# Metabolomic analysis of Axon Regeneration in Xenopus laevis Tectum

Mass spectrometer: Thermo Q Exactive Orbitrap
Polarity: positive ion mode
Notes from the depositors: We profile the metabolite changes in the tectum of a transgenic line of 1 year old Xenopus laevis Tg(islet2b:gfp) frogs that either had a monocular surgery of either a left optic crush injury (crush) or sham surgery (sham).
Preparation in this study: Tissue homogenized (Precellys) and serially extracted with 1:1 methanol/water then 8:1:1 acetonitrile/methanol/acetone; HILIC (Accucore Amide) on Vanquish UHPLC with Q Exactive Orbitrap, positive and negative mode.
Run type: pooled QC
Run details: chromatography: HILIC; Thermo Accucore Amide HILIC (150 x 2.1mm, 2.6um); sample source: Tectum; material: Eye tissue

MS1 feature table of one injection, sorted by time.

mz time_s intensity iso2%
106.111 334 3.8e5 -
106.951 334 3.1e5 -
81.988 334 2.5e5 -
106.114 334 2.1e5 -
173.078 334 9.8e4 -
165.013 334 9.8e4 -
194.117 334 8.9e4 -
300.325 334 8.6e4 -
140.068 334 5.8e4 -
390.957 334 5.3e4 -
81.045 340 6.8e5 -
123.079 340 4.2e5 -
194.117 340 6.6e4 -
271.130 340 5.0e4 -
146.019 341 1.7e5 -
216.922 341 9.6e4 -
121.974 341 8.3e4 -
132.102 342 4.6e5 -
182.086 342 3.4e5 -
203.223 342 3.1e5 -
323.224 342 2.9e5 -
106.086 342 2.5e5 -
255.156 342 2.2e5 -
174.938 342 1.7e5 -
106.951 342 1.7e5 -
135.003 342 1.5e5 -
176.164 342 1.4e5 -
313.198 342 1.3e5 -
196.206 342 1.2e5 -
256.940 342 1.0e5 -
188.953 342 8.9e4 -
196.003 342 8.7e4 -
120.102 342 7.8e4 -
188.089 342 6.5e4 -
204.123 342 6.4e4 -
176.065 342 6.2e4 -
207.206 342 5.6e4 -
211.136 342 5.5e4 -
117.074 342 5.4e4 -
87.092 342 5.3e4 -
233.118 342 5.2e4 -
80.948 342 5.0e4 -
203.223 346 2.0e5 -
176.164 346 8.9e4 -
81.988 350 8.3e4 -
87.092 351 9.2e4 -
179.148 351 5.7e4 -
121.016 356 1.1e5 -
83.061 357 7.7e5 -
113.107 357 6.7e5 -
132.077 357 5.4e5 -
102.128 357 3.9e5 -
132.003 357 3.6e5 -
273.166 357 3.4e5 -
118.123 357 2.8e5 -
116.107 357 2.2e5 -
111.092 357 2.1e5 -
313.198 357 2.0e5 -
255.156 357 2.0e5 -
304.299 357 1.6e5 -
298.310 357 1.6e5 -
215.125 357 1.6e5 -
217.104 357 1.6e5 -
256.299 357 1.5e5 -
332.330 357 1.5e5 -
196.205 357 1.5e5 -
90.977 357 1.4e5 -
202.180 357 1.4e5 -
81.045 357 1.4e5 -
122.081 357 1.2e5 -
204.123 357 1.1e5 -
222.169 357 1.1e5 -
125.107 357 1.1e5 -
118.086 357 9.1e4 -
318.291 357 8.7e4 32
130.159 357 8.1e4 -
126.102 357 8.0e4 -
250.201 357 8.0e4 -
182.085 357 7.8e4 -
97.076 357 7.5e4 -
139.123 357 7.0e4 -
308.242 357 6.5e4 -
227.125 357 6.4e4 -
114.128 357 5.4e4 -
360.361 357 5.2e4 -
81.045 358 1.0e5 -
182.190 358 5.9e4 -
154.058 362 2.7e5 -
102.092 362 1.1e5 -
86.097 362 9.1e4 -
116.107 365 5.1e4 -
198.087 366 2.2e5 -
74.097 368 6.7e5 -
74.097 372 6.9e5 -
102.128 372 6.4e4 -
242.050 372 5.4e4 -
74.097 373 6.0e5 -
113.107 377 1.0e5 -
154.058 377 6.6e4 -
105.110 382 2.3e5 -
83.061 382 9.0e4 -
102.092 382 7.3e4 -
232.115 382 6.1e4 -
86.097 382 5.9e4 -
203.175 382 5.1e4 -
79.990 383 1.1e5 -
83.061 394 1.4e5 -
102.092 394 8.7e4 7
86.097 394 6.7e4 -
106.046 394 5.1e4 -
79.990 400 9.0e4 -
83.061 400 8.5e4 -
102.092 400 7.5e4 -
86.097 400 5.1e4 -
105.042 406 3.0e5 -
104.107 416 8.0e5 -
105.042 416 2.9e5 -
83.061 419 5.9e4 -
79.990 419 5.4e4 -
284.330 424 5.9e5 2
113.107 424 7.0e4 -
203.175 424 5.5e4 -
273.166 424 5.5e4 -
304.299 424 5.1e4 -
104.107 426 5.5e5 -
105.042 426 1.3e5 -
104.107 431 5.7e5 -
284.330 432 2.8e5 2
113.107 432 5.3e4 -
79.990 433 6.8e4 -
83.061 433 6.1e4 -
104.107 441 5.3e5 -
74.097 444 1.3e5 -
105.110 444 8.6e4 -
79.990 444 7.0e4 -
83.061 444 6.9e4 -
86.097 444 5.3e4 -
102.092 449 1.1e5 -
105.110 449 1.0e5 -
79.990 449 1.0e5 -
86.097 449 5.7e4 -
74.097 453 1.5e5 -
83.061 453 1.0e5 -
79.990 453 9.1e4 -
102.092 453 9.1e4 -
105.110 453 7.5e4 -
284.330 460 2.5e5 -
104.107 461 4.5e5 -
105.042 461 2.4e5 -
104.107 462 6.3e5 -
83.061 464 5.9e4 -
113.107 467 6.7e4 -
284.330 470 4.2e5 2
102.092 470 2.1e5 -
105.110 470 1.2e5 -
79.990 470 1.1e5 -
113.107 470 1.0e5 -
86.097 470 8.0e4 -
273.166 470 7.9e4 -
203.175 470 5.6e4 -
104.107 472 4.1e5 -
79.990 477 6.3e4 -
83.061 477 6.0e4 -
105.110 477 5.4e4 -
86.097 477 5.3e4 -
284.330 483 2.2e5 2
102.091 483 9.3e4 -
113.107 483 6.3e4 -
105.110 483 6.1e4 -
74.097 484 1.3e5 -
83.061 484 6.5e4 -
79.990 484 5.6e4 -
105.042 486 3.5e5 -
104.107 493 2.4e5 -
105.042 495 2.1e5 -
284.330 495 1.3e5 -
74.097 496 1.6e5 -
102.092 496 7.4e4 -
79.990 496 5.8e4 -
102.092 500 1.2e5 -
83.061 500 9.2e4 -
105.110 500 8.3e4 -
79.990 500 8.0e4 -
102.091 502 6.0e4 -
284.330 504 1.0e5 -
74.097 508 3.1e5 -
83.061 508 1.7e5 -
79.990 508 1.5e5 -
113.107 508 1.2e5 -
86.097 508 1.1e5 -
104.107 517 2.6e5 -
83.061 518 7.9e4 -
79.990 518 6.6e4 -
284.330 520 2.6e5 2
102.092 520 1.5e5 -
113.107 520 1.3e5 -
273.166 520 6.8e4 -
86.097 520 5.9e4 -
104.107 525 1.7e5 -
105.042 528 4.5e5 -
105.042 529 5.4e5 -
102.092 529 1.0e5 -
83.061 529 8.6e4 -
79.990 529 7.3e4 -
113.107 533 5.3e4 -
105.042 540 1.1e5 -
74.097 540 5.3e4 -
284.330 541 1.6e5 -
102.091 541 1.4e5 -
113.107 541 8.2e4 -
86.097 541 6.3e4 -
105.110 541 5.9e4 -
83.061 541 5.1e4 -
104.107 549 1.4e5 -
284.330 550 1.0e5 -
113.107 550 6.4e4 -
102.092 553 8.6e4 -
74.097 553 8.1e4 -
83.061 553 7.0e4 -
79.990 553 5.6e4 -
105.110 553 5.1e4 -
74.097 560 1.1e5 -
102.091 560 7.0e4 -
284.330 562 9.5e4 2
208.039 562 6.8e4 -
113.107 562 6.1e4 -
105.042 569 2.0e5 -
104.107 571 1.5e5 -
74.097 573 1.2e5 -
102.092 573 9.4e4 -
83.061 573 6.8e4 -
79.990 573 6.0e4 -
105.110 573 5.0e4 -
284.330 575 9.0e4 -
273.166 575 6.7e4 -
313.197 575 5.3e4 -
113.107 575 5.1e4 -
208.039 579 7.2e4 -
227.033 579 5.1e4 -
74.097 583 8.7e4 -
102.091 583 6.2e4 -
208.039 586 6.1e4 -
284.330 586 5.9e4 -
102.092 590 1.3e5 -
83.061 590 1.2e5 -
79.990 590 8.1e4 -
208.039 590 6.1e4 -
105.110 590 5.7e4 -
284.330 590 5.5e4 -
113.107 590 5.1e4 -
83.061 594 5.9e4 -
79.990 594 5.2e4 -
105.042 600 6.9e5 -
74.097 600 1.4e5 -
83.061 600 1.1e5 -
102.092 600 1.1e5 -
113.107 600 5.1e4 -
208.039 601 5.5e4 -
284.330 602 6.8e4 -
74.097 602 5.5e4 -
208.039 608 6.1e4 -
105.042 611 4.3e5 -
102.092 611 1.0e5 -
83.061 611 7.5e4 -
79.990 611 5.6e4 -
113.107 612 5.5e4 -
104.107 613 4.4e5 -
284.330 613 8.0e4 -
102.092 620 9.0e4 -
79.990 620 6.8e4 -
208.039 620 6.5e4 -
105.110 620 5.1e4 -
284.330 628 6.6e4 -
74.097 629 1.6e5 -
102.092 629 1.5e5 -
83.061 629 1.3e5 -
79.990 629 7.3e4 -
113.107 629 6.8e4 -
105.110 629 5.6e4 -
105.042 633 2.7e5 -
208.039 633 1.0e5 -
102.092 635 1.7e5 -
74.097 635 1.7e5 -
79.990 635 8.6e4 -
113.107 638 8.2e4 -
284.330 638 7.6e4 -
105.110 638 6.0e4 -
227.033 638 5.4e4 -
83.061 639 1.7e5 -
105.042 647 8.0e4 -
104.107 654 1.4e5 -
105.042 656 1.7e5 -
104.107 673 4.6e5 -
74.097 673 9.4e4 -
102.092 674 1.9e5 -
83.061 674 1.4e5 -
113.107 674 1.4e5 -
208.039 674 1.2e5 -
284.330 674 1.2e5 -
273.166 674 5.8e4 -
313.197 674 5.4e4 -
167.012 674 5.2e4 -
104.107 679 1.7e5 -
113.107 679 1.3e5 -
105.042 679 6.0e4 -
86.097 682 1.1e5 -
208.039 682 9.3e4 -
313.198 682 6.7e4 -
79.990 685 1.0e5 -
105.111 685 7.5e4 -
102.091 689 3.3e5 -
113.107 689 1.8e5 -
113.107 691 2.0e5 -
284.330 691 2.0e5 2
208.039 691 7.9e4 -
104.107 692 5.4e5 -
74.097 692 3.0e5 -
273.166 692 1.5e5 -
313.197 692 1.2e5 -
111.092 692 8.2e4 -
203.175 692 6.9e4 -
255.156 692 6.6e4 -
105.042 695 2.6e5 -
104.107 701 5.4e5 -
74.097 701 2.6e5 -
208.039 701 8.3e4 -
83.061 701 7.9e4 -
113.107 704 2.2e5 -
273.166 705 1.5e5 -
203.175 705 7.4e4 -
196.205 705 7.1e4 -
182.190 705 5.6e4 -
167.154 707 7.8e4 -
74.097 708 4.5e5 -
113.107 708 2.9e5 -
83.061 708 1.2e5 -
86.097 708 8.5e4 -
208.039 708 7.9e4 -
105.110 708 5.7e4 -
102.091 713 1.5e5 -
83.061 713 8.4e4 -
273.166 714 1.0e5 -
74.097 720 3.4e5 -
74.097 722 6.5e5 -
105.042 722 4.4e5 -
113.107 722 3.7e5 -
273.166 722 2.0e5 -
86.097 722 1.8e5 -
83.061 722 1.6e5 -
313.197 722 1.3e5 -
203.175 722 1.2e5 -
332.330 722 1.2e5 -
208.039 722 1.1e5 -
298.309 722 1.0e5 -
111.092 722 9.9e4 -
304.299 722 9.4e4 -
196.205 722 8.7e4 -
118.123 722 8.6e4 -
256.299 722 8.2e4 -
255.156 722 7.8e4 -
144.982 722 7.7e4 49
282.315 722 7.1e4 -
279.092 722 6.1e4 -
217.104 722 6.1e4 -
125.107 722 5.8e4 -
79.990 725 1.0e5 -
113.107 726 2.1e5 -
95.061 726 5.7e4 -
88.112 726 5.7e4 -
113.107 730 1.9e5 -
273.166 730 1.1e5 -
79.990 730 9.5e4 -
167.154 731 1.8e5 -
104.107 732 5.3e5 -
86.097 736 2.9e5 -
83.061 736 2.2e5 -
105.110 736 1.7e5 -
113.107 736 1.5e5 -
79.990 736 9.8e4 -
88.112 736 6.8e4 -
95.061 736 6.0e4 -
104.107 740 6.8e5 -
83.061 742 4.9e5 -
113.107 742 3.7e5 -
88.112 742 2.2e5 -
102.128 742 2.0e5 -
332.330 742 2.0e5 -
273.166 742 1.9e5 -
304.299 742 1.6e5 -
298.310 742 1.6e5 -
203.175 742 1.6e5 -
95.061 742 1.2e5 -
256.299 742 1.2e5 -
111.092 742 1.1e5 -
75.100 742 1.1e5 -
118.123 742 9.9e4 -
100.112 742 9.6e4 -
313.197 742 9.5e4 -
196.205 742 7.1e4 -
97.076 742 6.4e4 -
